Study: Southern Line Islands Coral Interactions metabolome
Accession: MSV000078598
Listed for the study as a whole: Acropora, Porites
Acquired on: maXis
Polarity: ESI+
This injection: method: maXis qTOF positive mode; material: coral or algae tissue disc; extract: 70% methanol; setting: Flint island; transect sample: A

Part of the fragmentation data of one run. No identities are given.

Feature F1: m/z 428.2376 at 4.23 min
77.098; 8
227.136; 9
336.117; 7
365.873; 8
384.702; 9
386.845; 8
395.861; 9
411.855; 8
425.222; 8
428.232; 100

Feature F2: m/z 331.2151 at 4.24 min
67.954; 56
95.083; 39
146.990; 36
175.094; 39
183.108; 44
193.987; 40
195.899; 38
234.139; 38
252.939; 39
331.211; 100

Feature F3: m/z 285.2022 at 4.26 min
171.028; 32
184.111; 42
185.120; 100
187.100; 36
189.911; 31
198.129; 68
200.953; 39
211.109; 30
212.152; 45
240.178; 69

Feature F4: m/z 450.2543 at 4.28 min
206.147; 73
271.113; 79
323.918; 70
355.820; 73
371.870; 79
394.986; 70
417.183; 87
428.899; 100
429.992; 78
447.236; 98

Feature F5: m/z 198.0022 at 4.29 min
110.059; 35
120.952; 32
124.074; 32
134.941; 36
138.950; 33
156.964; 48
158.974; 64
170.105; 31
174.979; 100
176.977; 84

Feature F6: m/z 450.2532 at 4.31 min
124.080; 93
155.105; 100
166.088; 85
177.115; 85
256.082; 80
344.876; 91
364.317; 87
384.421; 93
386.038; 84
413.277; 87

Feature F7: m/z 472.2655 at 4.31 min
143.946; 91
144.070; 75
166.085; 83
177.109; 96
254.134; 77
293.163; 83
301.184; 74
348.782; 96
368.428; 100
447.227; 75

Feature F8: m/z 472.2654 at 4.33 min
80.950; 84
135.054; 86
166.090; 82
294.166; 78
332.677; 100
342.971; 92
355.227; 100
370.866; 88
420.846; 78
422.898; 84

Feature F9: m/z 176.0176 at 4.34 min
92.906; 45
97.955; 55
130.064; 43
133.976; 57
134.985; 40
137.980; 43
138.956; 40
156.961; 100
158.966; 42
170.064; 40

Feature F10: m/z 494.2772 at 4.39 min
155.085; 58
181.048; 72
237.139; 72
259.902; 100
300.836; 63
311.256; 73
372.869; 64
388.930; 81
410.837; 80
494.275; 73

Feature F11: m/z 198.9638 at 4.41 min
101.952; 26
116.973; 28
138.962; 27
140.960; 42
155.003; 29
156.966; 100
158.971; 30
174.974; 71
176.979; 23
179.995; 24

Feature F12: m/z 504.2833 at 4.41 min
222.145; 77
223.093; 68
251.091; 65
265.175; 74
280.030; 74
360.990; 64
367.871; 100
391.279; 79
444.831; 71
501.779; 77

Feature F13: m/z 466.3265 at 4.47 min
158.081; 66
209.131; 44
225.162; 39
227.145; 75
255.171; 30
277.200; 31
319.245; 77
337.250; 77
412.286; 100
413.292; 36

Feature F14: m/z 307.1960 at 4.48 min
172.212; 42
194.095; 42
207.037; 50
209.818; 57
210.132; 100
211.130; 62
233.908; 55
238.158; 53
242.171; 49
263.932; 51

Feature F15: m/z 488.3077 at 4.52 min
143.035; 33
306.179; 35
368.889; 31
376.820; 35
393.840; 35
410.849; 51
413.270; 100
414.277; 35
470.290; 44
470.676; 39

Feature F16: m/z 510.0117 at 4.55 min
109.072; 55
137.097; 48
219.071; 47
277.190; 41
307.113; 46
395.232; 42
445.791; 42
454.390; 45
507.300; 100
508.339; 74

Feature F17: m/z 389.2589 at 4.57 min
149.023; 100
175.110; 52
177.085; 46
230.928; 51
296.139; 53
307.874; 54
316.128; 49
324.918; 61
346.893; 49
387.188; 51

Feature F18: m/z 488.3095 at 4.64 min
104.059; 76
174.055; 80
212.125; 81
338.266; 83
340.789; 81
355.385; 100
363.820; 91
383.150; 88
387.890; 76
430.855; 85

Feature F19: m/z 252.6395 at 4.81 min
108.091; 91
140.021; 91
145.058; 75
149.128; 69
159.111; 67
196.936; 81
213.924; 100
229.952; 66
230.901; 75
234.948; 94

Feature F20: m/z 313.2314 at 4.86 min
127.042; 27
135.054; 59
184.111; 51
198.132; 27
199.139; 27
212.146; 37
240.176; 31
268.204; 47
294.932; 29
313.231; 100

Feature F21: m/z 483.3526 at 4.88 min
81.005; 20
162.149; 21
278.906; 24
293.705; 23
306.151; 20
337.260; 22
355.832; 23
410.826; 20
412.288; 100
432.787; 22

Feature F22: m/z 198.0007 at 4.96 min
118.964; 30
119.965; 30
121.029; 26
138.954; 95
139.844; 30
146.062; 26
150.961; 27
156.963; 100
157.964; 32
176.979; 49

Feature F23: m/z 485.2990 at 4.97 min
115.078; 29
260.008; 29
310.137; 34
337.256; 30
412.285; 100
413.296; 35
421.802; 27
430.291; 56
431.313; 29
439.540; 31

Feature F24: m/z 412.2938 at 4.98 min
107.085; 31
119.088; 100
177.096; 29
215.174; 32
247.129; 32
251.166; 31
263.260; 29
290.118; 34
303.836; 30
345.415; 33

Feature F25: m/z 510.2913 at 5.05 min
95.085; 96
143.004; 88
171.036; 85
201.007; 83
211.083; 96
232.182; 94
332.217; 85
333.037; 87
395.853; 100
422.027; 87

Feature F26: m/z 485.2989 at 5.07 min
316.057; 20
337.254; 22
340.366; 20
354.871; 22
412.287; 100
413.287; 20
430.293; 33
431.305; 39
436.051; 20
453.796; 19

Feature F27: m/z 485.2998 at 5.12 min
133.086; 32
327.856; 24
408.353; 24
412.290; 100
413.290; 56
414.296; 26
430.298; 47
431.309; 25
466.318; 27
477.341; 21

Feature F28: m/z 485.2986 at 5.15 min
151.079; 53
337.250; 76
412.289; 91
413.290; 63
428.849; 42
430.295; 81
431.303; 100
432.298; 35
442.441; 43
448.320; 38

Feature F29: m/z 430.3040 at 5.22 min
123.114; 53
133.102; 61
157.100; 77
185.135; 61
209.133; 100
211.147; 57
227.143; 61
319.240; 60
337.249; 55
412.288; 65

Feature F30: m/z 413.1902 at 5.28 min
135.117; 22
158.089; 19
262.252; 100
263.250; 19
280.265; 40
281.975; 19
302.907; 20
322.996; 23
323.657; 23
370.887; 20

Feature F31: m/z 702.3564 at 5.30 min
196.978; 20
246.239; 23
261.040; 22
262.255; 100
263.256; 34
280.266; 43
298.273; 25
336.194; 23
398.221; 20
439.524; 27

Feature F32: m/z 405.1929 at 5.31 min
126.033; 31
237.115; 23
262.259; 27
280.263; 35
332.888; 24
339.230; 37
350.044; 100
353.055; 24
368.054; 25
403.238; 23

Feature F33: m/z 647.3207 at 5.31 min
147.067; 49
198.167; 42
245.227; 56
262.250; 100
307.225; 53
350.038; 78
351.035; 48
368.047; 85
452.889; 77
470.343; 44

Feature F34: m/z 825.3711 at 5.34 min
125.038; 55
263.257; 57
366.039; 70
366.098; 58
528.086; 58
547.096; 49
604.918; 52
663.306; 100
683.931; 64
825.363; 68

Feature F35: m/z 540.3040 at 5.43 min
122.098; 23
241.168; 22
262.255; 100
263.259; 30
280.277; 21
333.321; 25
377.464; 25
386.986; 27
404.817; 24
489.373; 21

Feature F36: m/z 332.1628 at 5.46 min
109.001; 89
142.981; 89
189.087; 94
219.136; 100
230.925; 96
264.049; 98
272.258; 94
283.907; 92
294.918; 92
315.043; 96

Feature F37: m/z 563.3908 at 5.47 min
268.182; 56
283.018; 100
352.013; 57
360.960; 49
381.062; 50
409.246; 59
417.513; 77
437.179; 61
452.284; 49
561.298; 54

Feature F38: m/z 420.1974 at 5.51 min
115.044; 75
154.016; 82
158.966; 84
192.137; 96
262.105; 75
307.110; 75
307.151; 100
333.876; 84
393.153; 75
415.985; 88

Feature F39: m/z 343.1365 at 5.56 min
105.073; 12
135.045; 11
153.062; 11
197.071; 15
219.174; 12
239.952; 12
240.232; 100
264.269; 12
308.147; 12
320.136; 12

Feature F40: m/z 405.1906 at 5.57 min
126.032; 11
262.253; 41
263.255; 12
280.267; 10
306.146; 14
332.031; 22
350.040; 100
351.038; 17
368.047; 19
369.056; 10

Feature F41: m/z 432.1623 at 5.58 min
183.149; 59
209.086; 65
214.144; 69
262.255; 68
280.259; 100
353.141; 68
358.932; 59
367.199; 70
368.883; 62
406.023; 68

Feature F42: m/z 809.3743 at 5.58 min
262.251; 35
350.038; 100
351.065; 22
368.049; 42
369.045; 24
512.091; 93
530.109; 42
531.095; 25
647.306; 57
791.341; 22

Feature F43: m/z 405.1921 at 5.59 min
126.034; 7
262.253; 48
263.260; 11
264.266; 7
306.149; 15
332.029; 21
350.042; 100
351.042; 14
352.048; 10
368.048; 23

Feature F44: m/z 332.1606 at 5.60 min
98.986; 75
134.103; 69
140.146; 85
154.939; 72
223.144; 100
239.958; 69
247.972; 81
268.935; 80
281.976; 71
329.231; 71

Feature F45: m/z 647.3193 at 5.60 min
126.034; 8
262.254; 45
263.260; 14
270.076; 11
288.082; 10
332.030; 9
350.040; 53
351.045; 9
368.052; 100
369.051; 8

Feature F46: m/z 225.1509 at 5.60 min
91.056; 37
109.101; 35
113.019; 29
123.957; 33
136.939; 29
138.973; 40
149.028; 100
150.034; 46
156.093; 32
174.994; 35

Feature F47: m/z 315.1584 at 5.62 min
118.978; 71
137.061; 82
139.995; 61
205.131; 62
213.129; 61
224.919; 70
233.902; 86
269.922; 94
294.258; 100
296.917; 64

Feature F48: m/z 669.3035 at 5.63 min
148.015; 18
148.124; 18
215.183; 20
239.028; 18
248.132; 17
310.063; 18
390.035; 100
441.049; 17
512.613; 19
580.898; 21

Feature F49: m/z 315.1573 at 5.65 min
123.058; 76
126.037; 83
139.111; 76
178.123; 78
179.085; 83
213.042; 100
218.193; 90
228.076; 90
243.221; 86
294.914; 97

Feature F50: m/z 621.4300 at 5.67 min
168.069; 87
213.077; 75
274.186; 96
277.110; 84
332.082; 87
380.828; 75
438.182; 80
453.211; 85
514.145; 100
528.972; 98

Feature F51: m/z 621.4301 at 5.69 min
135.024; 10
156.029; 11
176.120; 10
239.133; 10
265.117; 14
322.988; 10
355.288; 11
451.484; 10
485.704; 10
621.421; 100

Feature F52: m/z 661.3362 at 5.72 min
108.080; 22
135.050; 22
147.057; 25
236.940; 25
276.265; 56
350.039; 45
368.052; 100
369.063; 23
455.442; 23
546.328; 32

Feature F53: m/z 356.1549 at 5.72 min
123.085; 47
147.030; 100
183.042; 48
210.011; 57
226.129; 47
228.056; 98
246.061; 46
275.128; 68
276.132; 62
353.160; 50

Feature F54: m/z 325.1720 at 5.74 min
105.079; 29
137.060; 36
188.051; 29
234.057; 34
252.063; 64
263.118; 31
264.268; 100
265.272; 54
267.149; 33
303.000; 29

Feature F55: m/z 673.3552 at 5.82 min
147.116; 45
157.102; 44
159.117; 48
163.061; 67
163.150; 100
215.180; 44
229.188; 43
243.214; 68
257.185; 62
582.986; 43

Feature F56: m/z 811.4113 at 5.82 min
299.274; 87
303.249; 100
313.117; 71
325.066; 81
471.691; 77
556.559; 90
576.980; 73
603.363; 100
722.617; 79
764.246; 73

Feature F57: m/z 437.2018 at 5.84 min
139.008; 86
147.026; 92
177.088; 75
190.087; 78
214.133; 100
237.112; 81
261.181; 76
317.936; 68
375.256; 83
435.295; 80

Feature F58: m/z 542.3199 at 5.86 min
91.057; 11
245.032; 11
247.236; 10
248.245; 11
256.038; 13
264.269; 100
265.270; 16
358.173; 9
445.848; 10
458.327; 11

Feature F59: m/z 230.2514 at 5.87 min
97.969; 24
117.068; 27
132.058; 25
160.075; 40
161.091; 26
173.117; 25
175.071; 24
176.105; 24
182.960; 29
188.072; 100

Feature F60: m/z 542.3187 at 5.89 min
155.103; 36
231.019; 41
253.148; 40
264.268; 100
265.278; 64
357.162; 41
381.244; 38
386.101; 35
452.508; 33
457.198; 37

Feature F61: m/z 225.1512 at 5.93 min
113.960; 44
114.955; 44
115.962; 49
124.019; 62
138.962; 100
149.022; 61
156.978; 80
174.989; 65
184.973; 46
206.968; 49

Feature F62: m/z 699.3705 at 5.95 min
159.124; 16
239.176; 15
331.151; 17
378.265; 19
391.293; 16
403.101; 18
436.933; 16
437.198; 18
495.061; 16
697.343; 100

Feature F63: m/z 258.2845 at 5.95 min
95.083; 51
100.050; 58
112.993; 59
117.066; 42
133.088; 100
186.086; 44
190.002; 42
197.029; 48
198.930; 51
250.007; 45

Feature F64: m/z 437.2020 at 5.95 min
114.075; 23
130.107; 23
131.092; 19
156.034; 18
162.108; 17
217.122; 17
236.092; 20
318.898; 17
359.970; 18
437.196; 100

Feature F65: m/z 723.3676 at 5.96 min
183.095; 26
297.174; 24
321.184; 23
336.256; 23
347.123; 24
377.186; 41
476.710; 26
501.554; 24
656.807; 28
723.363; 100

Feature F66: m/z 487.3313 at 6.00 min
123.078; 12
171.091; 13
219.054; 11
251.129; 15
280.121; 13
289.160; 14
336.899; 15
448.843; 14
466.807; 13
487.325; 100

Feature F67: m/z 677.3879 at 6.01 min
105.069; 41
163.146; 74
164.068; 41
175.168; 44
243.210; 100
261.222; 93
275.110; 42
397.225; 40
409.266; 42
594.387; 44

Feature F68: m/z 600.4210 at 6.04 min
104.106; 9
131.087; 9
132.101; 11
158.999; 8
322.209; 10
482.827; 11
535.285; 16
560.369; 9
582.403; 100
583.400; 43

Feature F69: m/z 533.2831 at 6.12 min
104.107; 100
132.105; 32
184.066; 32
220.113; 34
239.121; 32
275.120; 43
329.690; 34
358.657; 32
402.654; 35
419.207; 36

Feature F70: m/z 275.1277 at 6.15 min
112.990; 38
131.001; 69
134.946; 40
136.929; 39
147.032; 46
149.013; 92
156.034; 100
158.998; 69
159.024; 40
195.072; 48

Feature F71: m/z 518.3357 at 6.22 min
104.107; 14
123.837; 9
149.127; 13
172.887; 8
184.074; 100
194.101; 9
201.168; 8
263.241; 8
401.724; 9
451.303; 9

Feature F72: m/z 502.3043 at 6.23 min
104.107; 88
135.122; 46
193.046; 49
219.142; 53
221.124; 52
290.054; 48
340.944; 48
361.269; 100
362.293; 48
390.212; 49

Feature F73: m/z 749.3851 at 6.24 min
117.053; 69
146.118; 72
163.113; 71
288.159; 72
314.168; 71
579.709; 72
618.887; 77
628.360; 78
631.867; 100
634.241; 69

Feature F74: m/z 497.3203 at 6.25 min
97.029; 100
161.076; 52
184.075; 73
195.098; 55
195.142; 58
243.157; 53
404.850; 58
410.984; 60
413.267; 54
438.828; 52

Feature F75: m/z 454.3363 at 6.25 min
105.113; 60
125.002; 100
184.075; 54
291.265; 31
295.178; 28
303.064; 31
311.256; 61
322.273; 33
344.843; 34
405.354; 29

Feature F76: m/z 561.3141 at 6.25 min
103.042; 41
104.109; 100
132.106; 84
176.120; 39
193.132; 33
261.108; 32
323.257; 34
399.251; 36
426.837; 35
506.279; 35

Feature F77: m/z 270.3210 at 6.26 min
98.988; 28
118.925; 16
133.066; 15
136.934; 17
145.102; 15
156.174; 22
158.191; 100
159.195; 33
162.040; 15
237.106; 29

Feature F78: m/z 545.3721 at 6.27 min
48.009; 9
146.983; 8
180.067; 8
184.074; 100
219.112; 8
289.149; 8
385.273; 13
401.197; 9
415.227; 8
545.366; 53

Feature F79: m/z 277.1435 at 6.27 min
147.031; 31
156.035; 46
169.929; 31
186.923; 27
194.978; 30
198.930; 30
198.964; 29
216.948; 31
224.127; 100
275.189; 27

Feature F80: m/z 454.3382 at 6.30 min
59.904; 46
104.108; 77
105.111; 40
153.059; 39
173.916; 49
184.075; 100
280.183; 44
292.050; 50
327.204; 38
413.280; 45

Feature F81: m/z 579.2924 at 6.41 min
217.002; 32
301.177; 65
305.177; 27
315.159; 30
341.043; 39
353.269; 100
354.265; 29
359.040; 27
412.991; 28
429.167; 30

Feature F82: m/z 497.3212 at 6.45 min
184.074; 100
185.078; 14
231.107; 13
253.196; 13
305.229; 14
307.085; 15
313.277; 19
362.910; 14
400.137; 16
470.464; 14

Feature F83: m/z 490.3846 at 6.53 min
104.108; 100
131.089; 26
132.102; 31
135.001; 23
158.971; 23
178.109; 42
212.084; 25
313.275; 23
430.194; 25
431.250; 69

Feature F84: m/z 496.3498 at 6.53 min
104.107; 13
122.100; 10
138.015; 9
149.138; 10
163.151; 10
184.074; 100
237.118; 10
367.198; 10
370.119; 10
437.345; 11

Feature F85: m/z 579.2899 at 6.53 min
107.089; 37
124.089; 36
147.108; 33
212.102; 34
249.018; 36
301.140; 63
353.265; 100
354.268; 54
430.314; 33
461.113; 38

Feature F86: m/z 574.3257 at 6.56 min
133.105; 15
184.074; 53
239.241; 22
305.208; 39
309.138; 15
313.274; 32
314.279; 30
389.305; 100
390.305; 47
391.309; 17

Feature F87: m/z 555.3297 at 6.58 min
104.109; 4
155.010; 4
177.028; 7
233.091; 18
234.091; 6
239.239; 6
289.154; 100
290.158; 14
291.155; 3
307.169; 8

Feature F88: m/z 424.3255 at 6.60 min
108.020; 24
109.005; 40
126.033; 100
148.070; 23
164.046; 55
182.058; 48
331.144; 23
348.268; 25
404.286; 47
406.305; 68

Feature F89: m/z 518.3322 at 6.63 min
101.028; 11
104.108; 36
146.982; 21
184.075; 28
313.281; 16
453.257; 13
459.249; 100
460.255; 21
515.355; 11
516.387; 11

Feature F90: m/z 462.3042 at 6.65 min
145.997; 38
176.990; 31
339.287; 64
340.293; 32
401.234; 26
403.260; 19
417.240; 49
418.250; 33
419.254; 100
420.254; 19

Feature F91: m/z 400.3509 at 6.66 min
104.108; 35
105.069; 36
118.921; 46
144.106; 36
154.936; 39
279.131; 39
283.264; 100
288.138; 38
289.154; 46
296.294; 76

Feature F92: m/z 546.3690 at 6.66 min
166.128; 23
184.072; 100
187.037; 21
257.153; 21
258.105; 26
293.221; 22
301.143; 29
485.181; 45
491.356; 30
501.314; 21

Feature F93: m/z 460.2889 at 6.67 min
120.968; 34
176.991; 46
195.003; 20
230.137; 64
286.202; 80
342.264; 59
417.237; 48
418.238; 21
419.251; 100
420.257; 22

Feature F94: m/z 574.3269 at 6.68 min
104.106; 10
109.099; 16
173.024; 10
184.074; 15
260.052; 12
353.803; 10
389.306; 100
390.308; 19
391.325; 16
402.304; 10

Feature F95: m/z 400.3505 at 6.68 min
162.950; 59
166.165; 60
174.145; 59
223.102; 52
247.030; 54
248.094; 60
254.157; 60
269.141; 58
283.265; 100
296.297; 53

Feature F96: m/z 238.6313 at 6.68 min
91.934; 47
115.964; 43
118.921; 42
131.051; 41
136.932; 100
140.922; 47
146.108; 53
172.957; 42
205.008; 45
221.058; 46

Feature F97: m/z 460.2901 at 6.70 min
174.071; 22
176.994; 23
230.135; 31
286.200; 26
339.285; 28
342.266; 22
400.265; 23
417.238; 32
419.252; 100
420.253; 24

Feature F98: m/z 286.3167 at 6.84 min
136.929; 45
158.004; 47
160.208; 44
177.091; 53
192.956; 63
196.927; 57
210.909; 55
226.938; 47
252.965; 75
284.332; 100

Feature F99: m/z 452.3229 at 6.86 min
112.998; 7
121.066; 7
155.011; 10
280.300; 100
281.306; 23
295.188; 8
298.310; 7
325.209; 7
378.271; 9
434.304; 7

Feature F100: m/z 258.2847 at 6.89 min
104.109; 100
104.999; 63
118.915; 47
125.002; 85
145.090; 46
154.941; 70
175.034; 53
180.956; 71
214.917; 48
218.927; 47

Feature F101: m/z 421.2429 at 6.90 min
104.108; 47
105.073; 44
146.984; 71
147.983; 62
165.061; 39
167.077; 43
221.054; 42
321.145; 100
376.289; 58
419.285; 37

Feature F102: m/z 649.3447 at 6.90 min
104.108; 35
149.031; 24
173.020; 30
261.040; 37
365.135; 32
389.308; 100
390.308; 26
422.229; 30
442.710; 26
482.355; 41

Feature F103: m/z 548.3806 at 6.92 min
104.109; 29
121.069; 18
125.002; 25
155.006; 20
184.073; 100
247.246; 17
267.130; 17
293.175; 18
335.840; 18
506.449; 17

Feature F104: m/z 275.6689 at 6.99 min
104.110; 53
130.086; 58
139.034; 56
142.999; 53
151.113; 58
161.126; 50
184.077; 100
210.944; 54
223.069; 67
272.051; 54

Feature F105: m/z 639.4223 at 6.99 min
193.117; 62
292.244; 64
337.066; 68
365.130; 100
366.141; 92
408.654; 76
445.272; 64
457.292; 66
583.370; 64
610.428; 89

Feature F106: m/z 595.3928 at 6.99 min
138.064; 82
184.072; 71
265.169; 81
293.177; 100
301.135; 68
365.185; 71
368.084; 81
441.759; 74
504.765; 66
551.172; 69

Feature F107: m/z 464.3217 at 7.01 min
96.086; 38
182.066; 56
220.133; 29
291.230; 46
292.298; 100
310.310; 36
311.302; 29
339.290; 53
349.280; 30
369.709; 30

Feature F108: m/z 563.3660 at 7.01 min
104.107; 11
118.071; 11
147.018; 13
220.942; 11
251.086; 12
270.317; 40
291.233; 22
293.172; 100
294.172; 17
341.296; 11

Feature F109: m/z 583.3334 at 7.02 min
111.120; 16
137.132; 30
151.071; 25
155.010; 100
165.127; 17
258.077; 19
293.172; 38
317.070; 29
341.303; 42
457.278; 21

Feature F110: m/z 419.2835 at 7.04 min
191.098; 81
199.095; 71
225.115; 88
281.060; 78
292.131; 71
293.149; 86
294.097; 100
309.213; 73
390.344; 76
415.303; 78

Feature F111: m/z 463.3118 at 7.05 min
151.047; 44
211.099; 48
239.178; 46
261.178; 47
290.130; 45
311.035; 48
333.182; 47
337.163; 100
349.152; 47
369.238; 50

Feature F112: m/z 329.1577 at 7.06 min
133.066; 58
139.113; 55
160.135; 51
214.016; 56
229.934; 55
256.101; 57
275.096; 58
287.316; 65
327.254; 55
327.380; 100

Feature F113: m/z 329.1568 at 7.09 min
107.085; 41
135.114; 38
147.149; 44
223.947; 38
227.933; 41
286.311; 67
289.157; 59
313.243; 39
326.378; 100
327.378; 71

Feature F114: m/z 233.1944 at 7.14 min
111.028; 39
142.082; 46
147.031; 40
159.127; 39
175.115; 41
182.038; 45
185.985; 51
187.021; 39
201.127; 50
217.160; 100

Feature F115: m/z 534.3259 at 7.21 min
189.990; 19
207.998; 12
294.316; 11
367.315; 17
397.712; 10
429.277; 24
447.283; 100
448.288; 31
531.385; 14
532.390; 11

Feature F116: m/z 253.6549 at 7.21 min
74.036; 31
102.926; 31
105.015; 36
118.922; 59
123.085; 37
134.061; 35
136.932; 70
139.012; 33
154.942; 100
172.953; 67

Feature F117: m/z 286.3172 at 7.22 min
118.921; 100
120.955; 88
136.933; 64
138.965; 62
148.961; 77
156.978; 59
176.980; 81
178.995; 41
212.997; 43
214.002; 41

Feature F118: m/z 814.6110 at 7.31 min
349.274; 100
350.278; 25
351.281; 10
448.319; 8
449.317; 4
466.329; 18
467.336; 9
488.312; 4
489.344; 3
503.238; 4
